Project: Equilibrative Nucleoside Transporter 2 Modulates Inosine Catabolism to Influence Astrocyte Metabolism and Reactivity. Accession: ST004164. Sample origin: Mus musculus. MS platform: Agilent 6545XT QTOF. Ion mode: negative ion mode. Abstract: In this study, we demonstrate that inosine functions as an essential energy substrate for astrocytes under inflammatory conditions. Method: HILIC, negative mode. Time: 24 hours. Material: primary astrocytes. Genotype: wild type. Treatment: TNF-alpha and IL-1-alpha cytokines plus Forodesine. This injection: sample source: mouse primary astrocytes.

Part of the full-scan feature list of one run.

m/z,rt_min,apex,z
98.9,0.13,2.2e4,-
100.9,0.13,5.6e3,-
83.0,0.13,1.1e3,-
85.0,0.13,3.8e2,-
695.3,0.81,7.6e2,-
283.3,0.81,3.6e2,-
417.3,0.82,7.1e3,1
220.9,0.82,4.2e3,-
222.9,0.82,2.6e3,-
165.0,0.82,1.2e3,-
374.2,0.82,1.1e3,-
389.3,0.83,1.1e5,1
59.0,0.83,5.4e4,1
293.2,0.83,1.1e3,-
434.3,0.83,5.5e2,-
265.1,0.84,1.7e3,-
473.2,0.85,6.3e2,-
219.9,0.87,4.7e2,-
102.0,0.87,4.3e2,-
215.9,0.89,4.5e3,-
217.9,0.89,3.1e3,-
198.9,0.89,2.3e3,-
451.9,0.89,1.4e3,-
449.9,0.89,1.1e3,-
453.9,0.89,6.2e2,-
283.3,0.90,1.0e3,-
255.2,0.91,4.1e3,-
320.8,0.92,1.1e3,-
322.8,0.93,1.2e3,-
336.8,0.93,5.3e2,-
217.0,0.95,5.1e2,-
173.0,0.95,4.5e2,-
157.0,0.96,4.0e2,-
201.0,0.97,6.7e2,-
338.8,1.09,4.9e2,-
324.8,1.12,4.4e2,-
220.9,1.21,1.5e4,-
215.9,1.21,2.1e3,-
217.9,1.21,1.5e3,-
224.9,1.21,1.2e3,-
